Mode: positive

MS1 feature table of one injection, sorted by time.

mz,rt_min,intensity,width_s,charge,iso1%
705.318,10.35,2.4e1,7,-,-
390.324,10.35,9.1e0,6,-,-
354.265,10.36,6.0e1,6,-,-
241.887,10.36,1.5e1,5,-,-
102.090,10.36,7.1e0,6,-,-
159.962,10.37,1.0e1,3,-,-
130.967,10.38,3.5e1,21,-,-
369.142,10.38,1.1e1,6,-,-
286.117,10.38,7.6e0,4,-,-
261.224,10.39,4.3e1,3,-,-
477.281,10.39,3.6e1,4,-,-
722.437,10.39,9.1e0,2,-,-
515.319,10.40,2.7e1,6,-,-
184.981,10.41,1.7e1,3,-,-
102.012,10.41,8.1e0,8,-,-
186.954,10.42,3.2e1,3,-,-
477.272,10.43,4.2e1,7,-,-
153.981,10.43,1.0e1,5,-,-
113.013,10.45,1.4e1,6,-,-
169.981,10.45,1.4e1,4,-,-
139.988,10.47,2.7e1,12,-,-
117.958,10.47,9.8e0,6,-,-
128.951,10.48,3.4e1,16,-,-
141.964,10.49,5.2e1,7,-,-
115.966,10.49,2.2e1,4,-,-
478.280,10.49,1.2e1,4,-,-
101.070,10.49,1.1e1,5,-,-
112.964,10.51,1.1e1,6,-,-
145.928,10.51,9.1e0,3,-,-
128.948,10.52,3.0e1,5,-,-
171.999,10.52,1.0e1,4,-,-
158.001,10.53,2.5e1,13,-,-
154.987,10.54,1.9e1,12,-,-
521.265,10.55,2.6e1,4,-,-
452.238,10.55,2.3e1,4,-,-
515.316,10.55,2.2e1,3,-,-
516.295,10.55,1.3e1,5,-,-
617.249,10.55,1.6e1,4,-,-
452.233,10.55,1.3e1,5,-,-
130.005,10.55,1.3e1,4,-,-
101.505,10.55,8.1e0,5,-,-
571.245,10.55,7.7e0,6,-,-
115.966,10.57,2.7e1,16,-,-
139.991,10.57,2.3e1,4,-,-
111.520,10.57,2.0e1,26,-,-
145.957,10.57,9.3e0,3,-,-
169.973,10.58,1.4e1,6,-,-
186.966,10.59,2.8e1,5,-,-
515.307,10.59,1.8e1,4,-,-
112.517,10.59,1.4e1,20,-,-
728.278,10.59,1.1e1,5,-,-
101.070,10.60,9.1e0,4,-,-
113.018,10.60,1.0e1,6,-,-
677.358,10.61,1.8e1,5,-,-
571.235,10.61,1.2e1,4,-,-
578.299,10.61,9.1e0,3,-,-
497.300,10.62,3.2e1,5,-,-
659.354,10.62,2.6e1,5,-,-
368.141,10.62,2.4e1,5,-,-
706.328,10.62,2.1e1,6,-,-
366.144,10.64,2.1e1,5,-,-
596.292,10.64,8.0e0,5,-,-
102.092,10.64,7.1e0,7,-,-
261.219,10.65,6.0e1,9,-,-
477.277,10.65,5.9e1,4,-,-
367.141,10.65,5.6e1,6,2,36
701.344,10.65,3.4e1,6,-,-
309.200,10.65,1.4e1,8,-,-
595.276,10.65,2.6e1,4,-,-
577.269,10.65,1.9e1,6,-,-
100.508,10.66,3.3e1,27,-,-
143.964,10.66,2.3e1,4,-,-
184.981,10.66,1.8e1,8,-,-
113.012,10.66,1.5e1,4,-,-
286.618,10.66,9.1e0,2,-,-
115.962,10.70,1.7e1,5,-,-
258.880,10.71,1.1e1,3,-,-
128.953,10.71,3.6e1,11,-,-
158.006,10.71,2.2e1,6,-,-
1022.784,10.71,9.1e0,3,-,-
139.988,10.72,3.2e1,9,-,-
493.264,10.73,1.2e1,8,-,-
101.072,10.73,1.0e1,4,-,-
275.201,10.74,3.0e1,9,-,-
144.983,10.74,8.1e0,4,-,-
182.981,10.75,1.6e1,4,-,-
286.620,10.77,1.2e1,5,-,-
277.619,10.77,7.1e0,5,-,-
143.961,10.78,2.1e1,10,-,-
182.977,10.78,1.5e1,8,-,-
492.269,10.79,3.7e1,4,-,-
144.984,10.79,1.0e1,6,-,-
111.984,10.80,1.5e1,5,-,-
171.990,10.80,7.1e0,9,-,-
169.986,10.81,1.1e1,6,-,-
139.987,10.82,3.2e1,6,-,-
140.995,10.82,1.7e1,10,-,-
141.959,10.82,5.2e1,13,-,-
165.980,10.82,9.0e0,5,-,-
520.262,10.83,3.9e1,5,-,-
111.980,10.83,1.6e1,5,-,-
112.520,10.83,1.5e1,10,-,-
128.950,10.84,3.2e1,9,-,-
102.090,10.84,7.1e0,3,-,-
186.958,10.85,4.5e1,9,-,-
112.962,10.85,1.1e1,9,-,-
113.965,10.86,5.3e1,77,-,-
521.265,10.86,1.4e1,6,-,-
140.991,10.87,1.6e1,5,-,-
113.013,10.87,1.5e1,6,-,-
115.968,10.88,2.0e1,6,-,-
130.011,10.89,1.3e1,5,-,-
144.978,10.89,9.1e0,5,-,-
143.963,10.91,2.2e1,4,-,-
171.998,10.91,8.1e0,4,-,-
165.989,10.92,8.1e0,5,-,-
110.018,10.93,4.2e1,50,-,-
101.075,10.93,1.4e1,4,-,-
111.982,10.94,1.3e1,5,-,-
113.018,10.95,1.3e1,4,-,-
156.988,10.96,1.1e1,3,-,-
259.205,10.96,9.1e0,4,-,-
130.968,10.97,2.6e1,10,1,8
335.251,10.97,9.1e0,6,-,-
117.955,10.98,8.4e0,3,-,-
241.886,10.98,1.5e1,9,-,-
141.963,10.99,4.7e1,5,-,-
128.949,10.99,3.3e1,5,-,-
186.958,11.00,3.2e1,5,-,-
158.006,11.00,2.2e1,7,-,-
140.996,11.00,1.6e1,9,-,-
115.964,11.01,2.7e1,16,-,-
100.010,11.01,9.1e0,6,-,-
102.012,11.01,8.7e0,12,-,-
233.154,11.03,1.3e1,4,-,-
775.401,11.04,1.7e1,8,-,-
331.137,11.04,1.7e1,4,-,-
595.280,11.04,1.3e1,5,-,-
335.241,11.04,7.5e0,4,-,-
141.956,11.05,4.1e1,8,-,-
112.956,11.07,1.1e1,4,-,-
159.967,11.07,9.1e0,6,-,-
141.960,11.09,4.4e1,4,-,-
139.991,11.10,2.9e1,8,-,-
430.879,11.10,1.5e1,6,-,-
182.981,11.11,1.6e1,4,-,-
110.519,11.11,7.1e0,2,-,-
115.964,11.12,1.6e1,3,-,-
528.235,11.12,1.6e1,3,-,-
140.993,11.13,1.7e1,14,-,-
775.419,11.14,1.7e1,3,-,-
101.069,11.15,9.1e0,8,-,-
110.020,11.15,2.9e1,4,-,-
335.252,11.15,2.6e1,10,-,-
469.226,11.18,4.9e1,7,1,33
558.159,11.18,4.7e1,5,-,-
139.984,11.18,3.0e1,3,-,-
982.536,11.18,2.7e1,6,-,-
155.008,11.18,1.2e1,4,-,-
100.018,11.18,1.0e1,3,-,-
144.982,11.18,8.1e0,5,-,-
467.119,11.19,1.7e1,9,-,-
507.250,11.19,1.4e1,3,-,-
130.003,11.19,1.0e1,4,-,-
527.237,11.20,4.8e1,11,-,-
506.255,11.20,4.3e1,6,-,-
559.171,11.20,4.1e1,8,-,-
113.013,11.20,1.2e1,4,-,-
163.991,11.20,7.1e0,6,-,-
488.243,11.20,3.0e1,3,-,-
528.232,11.20,1.9e1,3,-,-
115.966,11.21,2.1e1,4,-,-
112.517,11.21,1.9e1,6,-,-
1353.755,11.23,1.3e1,4,-,-
139.987,11.25,2.6e1,5,-,-
1353.034,11.25,1.9e1,4,-,-
335.257,11.25,1.6e1,3,-,-
500.265,11.25,1.0e1,5,-,-
471.171,11.25,1.0e1,4,-,-
130.967,11.26,2.3e1,15,-,-
1358.702,11.26,1.3e1,5,-,-
101.073,11.26,1.1e1,3,-,-
410.188,11.26,9.8e0,3,-,-
145.957,11.26,8.0e0,5,-,-
580.283,11.26,4.0e1,5,-,-
101.510,11.26,9.1e0,5,-,-
1352.724,11.27,3.5e1,4,-,-
184.986,11.27,2.5e1,6,-,-
1019.027,11.27,2.5e1,4,-,-
1014.268,11.27,1.1e1,8,-,-
522.582,11.27,1.1e1,3,-,-
1353.393,11.28,2.3e1,5,-,-
154.997,11.28,1.4e1,3,-,-
111.518,11.29,3.4e1,19,-,-
1014.531,11.29,2.7e1,5,2,101
182.972,11.29,2.2e1,7,-,-
1019.283,11.29,1.2e1,4,-,-
638.190,11.29,9.1e0,4,-,-
453.238,11.30,1.6e1,4,-,-
548.289,11.30,1.1e1,5,-,-
139.990,11.31,3.1e1,5,-,-
287.628,11.31,2.7e1,6,-,-
412.203,11.31,3.5e1,6,-,-
619.248,11.31,2.7e1,6,-,-
100.506,11.31,2.2e1,6,-,-
111.984,11.31,1.2e1,4,-,-
546.783,11.31,1.0e1,4,-,-
561.267,11.32,4.8e1,8,-,-
596.310,11.32,2.7e1,5,-,-
546.353,11.32,2.3e1,5,-,-
601.263,11.33,2.4e1,10,-,-
182.982,11.33,1.7e1,4,-,-
355.283,11.33,1.3e1,3,-,-
596.296,11.34,3.0e1,6,-,-
158.006,11.34,1.9e1,14,-,-
130.009,11.34,1.6e1,5,-,-
101.008,11.34,7.9e0,4,-,-
561.382,11.34,7.1e0,5,-,-
186.957,11.35,3.3e1,4,-,-
112.516,11.35,1.3e1,4,-,-
633.195,11.36,5.0e1,7,-,-
634.210,11.37,2.1e1,8,-,-
102.013,11.37,9.1e0,4,-,-
140.994,11.37,2.3e1,7,-,-
243.208,11.37,7.8e0,5,-,-
532.345,11.38,3.7e1,9,-,-
111.521,11.38,2.2e1,6,-,-
524.295,11.38,1.6e1,3,-,-
262.223,11.38,9.6e0,6,-,-
165.981,11.38,9.1e0,5,-,-
141.958,11.39,4.7e1,6,-,-
184.988,11.39,2.3e1,5,-,-
775.399,11.39,1.4e1,5,-,-
263.230,11.39,9.1e0,6,-,-
154.994,11.40,1.7e1,5,-,-
701.349,11.40,1.0e1,3,-,-
560.379,11.41,3.0e1,6,-,-
111.984,11.42,1.4e1,4,-,-
117.957,11.42,1.2e1,6,-,-
279.244,11.42,8.1e0,3,-,-
112.964,11.43,1.1e1,3,-,-
158.005,11.44,1.8e1,5,-,-
142.987,11.44,1.1e1,3,-,-
241.194,11.45,1.9e1,3,-,-
113.015,11.45,1.6e1,16,-,-
115.968,11.46,2.4e1,10,-,-
101.070,11.46,2.0e1,5,-,-
775.426,11.46,1.6e1,6,-,-
229.050,11.46,1.4e1,4,-,-
560.163,11.47,1.9e1,6,-,-
130.969,11.48,1.8e1,7,-,-
413.215,11.48,1.4e1,4,-,-
1024.555,11.48,1.0e1,2,-,-
229.045,11.49,2.2e1,3,-,-
467.117,11.49,2.0e1,6,-,-
982.535,11.50,4.8e1,6,-,-
184.986,11.50,2.6e1,7,-,-
241.192,11.50,2.2e1,7,-,-
561.182,11.51,5.7e1,3,-,-
128.949,11.51,2.0e1,4,-,-
352.156,11.51,8.9e0,5,-,-
259.206,11.52,4.2e1,6,-,-
460.272,11.52,4.1e1,4,-,-
984.554,11.52,2.9e1,5,-,-
983.518,11.52,2.5e1,4,-,-
1011.501,11.52,2.5e1,4,1,58
370.161,11.53,1.2e1,4,-,-
100.013,11.53,1.0e1,8,-,-
541.758,11.53,1.0e1,6,-,-
241.199,11.53,1.9e1,5,-,-
155.003,11.53,1.8e1,5,-,-
831.330,11.53,8.1e0,6,-,-
112.517,11.54,1.7e1,6,-,-
494.317,11.54,9.1e0,4,-,-
412.202,11.55,3.7e1,5,-,-
453.231,11.55,1.2e1,3,-,-
141.962,11.56,4.7e1,12,-,-
287.627,11.56,2.8e1,5,-,-
508.265,11.56,2.1e1,7,-,-
287.126,11.56,1.3e1,5,-,-
1077.495,11.56,1.1e1,5,-,-
619.234,11.57,1.5e1,5,-,-
546.788,11.57,1.3e1,6,-,-
104.109,11.57,8.1e0,3,-,-
111.979,11.59,1.1e1,11,-,-
569.230,11.60,3.0e1,3,-,-
113.015,11.61,1.8e1,6,-,-
497.310,11.62,5.1e1,4,1,34
635.199,11.62,3.5e1,4,-,-
543.270,11.62,3.2e1,5,2,62
581.263,11.62,1.2e1,6,-,-
515.315,11.63,2.8e1,3,-,-
115.961,11.63,2.6e1,5,-,-
596.305,11.63,1.6e1,8,-,-
229.140,11.63,1.1e1,6,-,-
141.959,11.64,4.1e1,3,-,-
542.770,11.64,1.0e1,3,-,-
169.976,11.64,8.0e0,4,-,-
158.962,11.64,5.9e1,35,-,-
568.229,11.64,5.6e1,4,-,-
571.245,11.64,3.2e1,5,-,-
633.201,11.64,3.1e1,2,-,-
569.220,11.64,2.7e1,3,1,52
243.215,11.64,2.5e1,5,-,-
130.966,11.64,2.0e1,22,-,-
241.892,11.64,1.7e1,4,-,-
498.303,11.64,1.4e1,3,-,-
544.770,11.64,1.2e1,4,-,-
632.190,11.65,2.1e1,6,-,-
112.516,11.68,1.9e1,10,-,-
182.977,11.69,2.0e1,3,-,-
140.991,11.70,2.0e1,10,-,-
113.016,11.71,1.6e1,4,-,-
111.520,11.72,2.9e1,17,-,-
101.507,11.72,9.1e0,7,-,-
141.963,11.73,5.0e1,4,-,-
650.205,11.73,1.2e1,4,-,-
117.961,11.73,1.0e1,4,-,-
303.882,11.73,8.1e0,3,-,-
597.298,11.74,4.8e1,11,-,-
141.958,11.75,3.7e1,4,-,-
1103.051,11.78,2.7e1,7,-,-
128.951,11.78,2.4e1,17,-,-
523.281,11.79,3.2e1,6,-,-
147.964,11.79,8.1e0,3,-,-
1471.409,11.80,1.2e1,3,-,-
1470.743,11.80,1.1e1,4,-,-
182.187,11.80,1.0e1,4,-,-
261.223,11.80,8.9e0,6,-,-
1102.802,11.80,4.3e1,5,2,66
1103.568,11.80,4.2e1,3,-,-
1104.046,11.80,3.9e1,6,-,-
165.989,11.80,1.3e1,4,-,-
1117.035,11.80,1.3e1,3,-,-
110.017,11.81,3.2e1,15,-,-
1115.038,11.81,1.6e1,7,-,-
280.237,11.82,2.5e1,4,-,-
100.010,11.82,1.5e1,6,-,-
792.574,11.83,1.4e1,6,-,-
335.144,11.83,1.3e1,5,-,-
454.287,11.84,3.1e1,7,-,-
241.881,11.84,1.9e1,7,-,-
130.005,11.84,1.3e1,9,-,-
137.963,11.84,1.2e1,8,-,-
114.963,11.85,7.1e0,5,-,-
101.508,11.86,8.1e0,5,-,-
125.962,11.87,1.0e1,4,-,-
115.964,11.88,2.8e1,35,-,-
154.996,11.89,1.3e1,4,-,-
471.251,11.90,2.9e1,4,-,-
143.960,11.91,3.1e1,4,-,-
138.986,11.91,1.1e1,2,-,-
141.965,11.92,5.5e1,6,-,-
113.016,11.92,1.9e1,28,-,-
508.279,11.92,1.2e1,5,-,-
158.003,11.93,2.0e1,9,-,-
112.517,11.93,1.5e1,5,-,-
130.014,11.93,1.0e1,5,-,-
113.964,11.94,4.8e1,21,-,-
117.959,11.96,8.1e0,3,-,-
616.461,11.97,3.0e1,5,-,-
471.244,11.97,2.7e1,6,-,-
415.224,11.97,1.9e1,5,-,-
101.506,11.97,7.3e0,3,-,-
241.878,11.97,1.9e1,4,-,-
100.013,11.97,1.4e1,10,-,-
158.010,11.97,1.3e1,4,-,-
617.478,11.98,1.1e1,4,-,-
434.230,11.99,1.4e1,3,-,-
586.442,11.99,1.0e1,5,-,-
101.066,11.99,9.6e0,5,-,-
572.429,12.00,4.4e1,6,-,-
556.437,12.00,1.6e1,4,-,-
511.387,12.01,2.1e1,5,-,-
112.516,12.01,2.0e1,5,-,-
533.366,12.02,2.9e1,4,-,-
145.952,12.02,1.2e1,5,-,-
498.390,12.04,2.7e1,5,-,-
490.336,12.04,1.4e1,4,-,-
467.354,12.06,3.1e1,6,-,-
291.248,12.07,4.4e1,7,-,-
402.286,12.07,3.8e1,7,-,-
322.289,12.07,2.0e1,6,-,-
140.990,12.07,1.9e1,5,-,-
241.880,12.07,1.8e1,6,-,-
455.381,12.07,1.3e1,6,-,-
110.017,12.08,3.9e1,17,-,-
143.957,12.08,3.3e1,6,-,-
349.288,12.08,1.9e1,6,-,-
313.232,12.09,4.6e1,3,-,-
352.308,12.09,2.1e1,6,-,-
114.013,12.09,7.1e0,7,-,-
139.988,12.10,4.6e1,33,-,-
165.988,12.11,2.0e1,6,-,-
243.886,12.11,1.4e1,5,-,-
117.961,12.11,1.2e1,8,-,-
417.247,12.11,9.9e0,5,-,-
112.957,12.12,1.1e1,5,-,-
149.019,12.12,9.1e0,3,-,-
158.003,12.13,1.9e1,8,-,-
